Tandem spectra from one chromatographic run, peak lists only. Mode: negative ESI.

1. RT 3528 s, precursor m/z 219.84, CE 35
176.106 999

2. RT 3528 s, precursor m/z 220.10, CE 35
176.062 999
184.899 22
201.848 194

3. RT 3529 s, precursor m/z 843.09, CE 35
601.691 321
670.392 999
696.846 575
718.983 236
796.386 340
806.827 166
819.287 179
825.010 388
827.661 323

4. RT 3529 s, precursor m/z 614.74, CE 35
246.009 299
304.750 311
312.953 181
355.950 210
358.253 177
398.301 173
401.234 379
425.139 426
457.300 307
480.096 216
483.215 444
488.219 366
494.288 187
498.998 663
501.365 199
517.793 296
518.784 164
529.642 394
552.605 193
567.975 220
569.048 655
570.209 559
578.866 585
592.287 153
595.461 540
597.545 405
600.316 230
606.549 999

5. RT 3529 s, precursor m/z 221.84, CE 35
110.982 31
165.120 34
176.101 126
177.163 999
178.111 27
179.055 35
184.912 29
191.893 23
193.108 20
203.837 599

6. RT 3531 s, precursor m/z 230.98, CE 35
99.090 39
100.968 31
109.050 35
110.967 59
112.894 26
117.095 130
133.121 36
151.139 301
153.011 86
158.873 55
166.997 64
169.042 41
171.079 110
185.002 450
192.924 148
194.977 200
212.073 43
213.153 999
213.773 21

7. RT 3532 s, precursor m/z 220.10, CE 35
173.994 21
176.031 999
184.933 36
201.800 188

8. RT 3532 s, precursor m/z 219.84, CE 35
176.079 999
200.944 35
201.920 203

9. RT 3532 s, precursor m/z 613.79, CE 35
283.058 140
294.737 192
384.962 999
397.305 348
429.304 702
454.767 147
462.441 102
474.335 460
493.831 122
522.753 517
523.927 122
528.504 162
531.373 614
540.342 112
554.229 229
557.282 102
567.167 632
569.444 390
570.279 112
572.268 345
578.360 898
593.357 951
595.333 585
596.087 496
598.101 152

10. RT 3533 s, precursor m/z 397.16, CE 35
153.065 317
169.130 999
227.160 203
247.183 26
258.148 33
277.302 56
287.340 30
301.139 43
305.309 134
316.984 53
321.075 38
323.303 133
328.980 65
339.269 110
351.124 239
353.175 90
359.048 196
360.880 276
362.118 57
379.255 304
379.989 35

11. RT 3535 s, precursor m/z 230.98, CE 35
100.884 71
117.024 238
135.130 21
150.969 145
153.169 74
157.148 118
169.157 42
169.849 34
171.081 159
184.983 82
187.055 162
192.937 34
194.944 230
202.925 154
204.847 45
211.216 86
212.245 168
212.947 999
214.169 121

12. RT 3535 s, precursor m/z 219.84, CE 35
119.017 41
176.041 999
201.770 180

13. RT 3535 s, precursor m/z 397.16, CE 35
152.923 333
169.092 999
227.074 173
270.973 21
304.892 97
323.170 145
335.398 25
339.183 90
341.197 20
343.231 103
351.102 151
356.966 35
359.253 279
359.911 59
361.094 192
377.862 81
379.121 177

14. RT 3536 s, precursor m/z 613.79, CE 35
273.080 409
362.210 171
384.331 171
426.116 230
471.203 151
489.162 213
529.807 309
537.478 236
545.327 556
549.208 239
552.519 493
553.143 98
558.712 344
567.599 982
568.999 204
569.661 289
576.966 687
578.407 426
585.791 108
591.021 288
595.423 999

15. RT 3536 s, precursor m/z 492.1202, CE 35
327.130 28
357.389 21
416.115 38
428.998 20
431.894 38
438.467 27
445.462 290
446.376 72
448.318 53
450.198 29
454.324 376
455.136 376
456.332 999
457.228 52
465.203 35
474.239 76

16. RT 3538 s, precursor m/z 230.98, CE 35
98.975 70
107.986 105
117.027 285
130.926 36
147.003 242
151.020 356
152.969 272
157.187 67
169.219 186
171.215 404
184.822 262
187.061 534
192.918 88
194.845 874
202.990 349
204.807 41
213.050 999
215.996 92

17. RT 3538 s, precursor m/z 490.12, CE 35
433.988 23
444.271 22
452.097 25
454.215 999
471.362 30
472.315 40

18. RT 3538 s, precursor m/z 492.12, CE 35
428.169 65
445.301 194
446.198 124
454.340 350
455.279 168
456.190 999
457.262 23
474.160 126
475.427 45

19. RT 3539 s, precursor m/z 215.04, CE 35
115.019 23
135.044 999
151.094 73
153.121 178
169.063 36
171.101 76
179.015 90
184.860 33
193.786 39
197.126 262

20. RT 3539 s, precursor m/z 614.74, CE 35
202.916 73
204.879 180
310.920 168
342.023 181
392.214 276
394.184 146
429.159 124
455.093 294
478.870 294
485.333 364
486.067 247
497.605 159
519.290 276
522.725 337
524.522 133
526.580 999
527.314 335
544.346 142
567.704 731
568.425 295
569.895 310
578.063 319
579.362 94
596.176 836
596.866 109

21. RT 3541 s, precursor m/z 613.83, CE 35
270.173 359
331.203 262
415.150 335
443.315 742
468.279 198
483.756 205
542.932 456
562.401 195
567.714 473
568.627 999
577.146 428
583.282 471
595.797 348

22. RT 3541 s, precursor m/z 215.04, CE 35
79.884 138
130.979 23
135.019 999
151.013 56
153.172 145
171.158 42
179.086 28
197.054 107

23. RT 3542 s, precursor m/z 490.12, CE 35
432.008 21
443.255 26
444.294 25
449.350 32
452.257 64
454.287 999
471.932 38

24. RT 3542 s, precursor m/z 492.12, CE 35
250.727 21
406.912 78
419.153 26
429.279 25
432.886 23
444.816 32
445.427 349
446.491 52
448.048 79
454.182 486
455.499 204
456.304 999
457.228 22
473.579 48
474.299 29

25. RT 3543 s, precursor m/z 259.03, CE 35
164.006 31
177.098 24
179.115 999
196.946 44
199.113 22
201.141 24
202.810 21
215.093 71
217.092 24
221.008 35
223.159 55
241.107 322

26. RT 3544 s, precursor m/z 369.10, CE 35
307.263 51
323.209 999
325.319 32
332.727 24
351.321 235
353.167 23

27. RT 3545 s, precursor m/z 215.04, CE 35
79.911 242
135.004 999
150.907 91
153.173 158
170.837 24
179.179 34
197.151 209
199.012 21

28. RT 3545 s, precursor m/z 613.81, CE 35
273.128 140
300.945 94
321.164 227
328.179 115
339.151 325
348.870 80
420.410 560
429.431 88
466.142 98
467.349 198
489.085 236
494.041 208
516.986 163
528.525 126
531.888 92
541.263 482
545.621 59
557.978 558
567.404 382
569.032 418
569.975 256
576.275 111
577.822 999
578.429 51
583.088 561
595.262 44
596.306 269
599.090 329

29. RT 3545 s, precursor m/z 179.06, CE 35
88.876 38
118.944 24
134.996 39
142.938 85
161.041 32
163.963 999

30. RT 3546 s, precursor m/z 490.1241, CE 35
394.134 39
418.152 24
423.511 27
427.414 41
434.400 26
443.360 32
446.404 24
452.138 66
454.182 999
454.885 30
472.169 84

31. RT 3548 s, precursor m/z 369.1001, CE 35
308.994 34
323.183 999
324.808 34
330.952 25
351.243 150

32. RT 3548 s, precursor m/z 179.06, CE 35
88.860 90
118.903 40
134.960 33
136.846 22
142.973 89
160.939 66
164.046 999

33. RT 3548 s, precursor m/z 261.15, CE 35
243.143 999

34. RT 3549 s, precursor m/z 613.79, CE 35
345.200 913
423.424 117
470.998 117
509.411 222
523.677 136
545.175 894
546.069 259
561.994 98
567.331 700
568.234 397
568.896 110
577.174 810
582.046 517
593.624 264
595.638 999

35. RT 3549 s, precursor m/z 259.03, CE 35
80.890 87
164.047 53
169.039 38
179.114 999
192.822 128
197.022 32
199.077 41
205.048 40
215.218 81
227.058 43
241.222 366
243.217 35

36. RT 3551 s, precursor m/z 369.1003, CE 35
309.330 28
323.193 999
325.100 40
333.154 69
350.291 53
351.313 179

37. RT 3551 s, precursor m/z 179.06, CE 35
88.900 37
118.949 38
130.918 45
134.944 61
142.889 33
148.957 59
161.087 29
164.061 999

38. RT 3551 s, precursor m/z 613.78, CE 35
265.137 469
357.300 225
362.287 130
367.689 172
425.313 305
448.973 541
518.131 144
528.748 482
530.369 495
541.492 205
570.442 119
575.160 194
576.132 272
577.111 999
578.203 172
595.318 862
596.128 719
597.835 185

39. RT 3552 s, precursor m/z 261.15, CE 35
215.114 21
243.176 999

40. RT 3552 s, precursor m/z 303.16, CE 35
241.296 21
259.005 21
267.139 215
269.246 30
285.239 999

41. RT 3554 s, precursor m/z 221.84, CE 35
108.958 21
113.039 96
130.960 21
162.951 24
163.831 32
177.214 27
178.116 91
179.054 43
191.983 80
192.995 37
194.018 22
201.250 37
203.769 999
204.993 60
205.929 32

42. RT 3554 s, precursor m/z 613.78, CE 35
198.869 217
291.060 192
319.926 498
366.340 160
370.162 151
486.002 101
506.194 419
507.000 90
517.333 477
542.177 291
544.871 207
564.789 160
570.145 665
575.266 671
577.738 999
590.508 468
593.405 316
595.196 619
595.953 133

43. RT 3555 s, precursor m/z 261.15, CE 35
243.102 999
245.212 47

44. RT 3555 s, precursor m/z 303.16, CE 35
241.296 29
267.132 158
269.229 30
285.206 999

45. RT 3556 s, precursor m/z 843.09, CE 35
648.769 130
737.269 321
743.076 173
752.422 84
754.808 92
799.121 244
807.087 327
812.507 249
821.656 232
825.467 149
826.215 84
831.116 999

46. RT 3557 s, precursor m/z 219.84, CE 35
74.974 210
100.998 72
131.868 78
135.051 65
145.032 260
156.072 97
173.852 633
175.126 157
176.109 999
190.036 116
191.198 297
191.990 116
202.778 253
203.921 59
205.005 577

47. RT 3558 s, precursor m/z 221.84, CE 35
85.091 25
101.032 64
101.855 34
108.983 38
131.089 79
176.155 50
177.129 122
184.824 42
189.184 47
203.222 159
203.873 999
204.797 56
206.149 25

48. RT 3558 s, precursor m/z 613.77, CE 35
233.116 911
243.804 426
272.167 167
274.888 272
313.032 115
345.296 295
427.203 423
430.955 554
439.191 153
468.212 484
474.253 454
490.564 509
501.838 354
528.242 178
541.829 552
555.669 388
566.913 237
574.985 637
577.711 148
595.048 654
596.211 469
597.814 999

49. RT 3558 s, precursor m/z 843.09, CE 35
491.270 479
601.821 304
606.860 650
613.556 683
758.547 221
768.496 123
786.687 503
790.627 194
796.700 541
811.694 296
825.004 225
828.572 999

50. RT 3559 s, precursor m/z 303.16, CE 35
241.082 21
257.011 25
267.227 185
285.201 999

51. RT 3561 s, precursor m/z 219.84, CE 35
95.041 201
105.903 184
124.087 720
141.094 511
147.092 143
159.921 547
162.060 221
167.864 568
173.114 160
176.219 999
190.980 579
202.899 283
215.971 183

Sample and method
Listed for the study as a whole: food metagenome, blank sample
MS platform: LTQ-FT (Thermo Fisher Scientific)
This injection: organism: food metagenome; food: Liquid milk
Title: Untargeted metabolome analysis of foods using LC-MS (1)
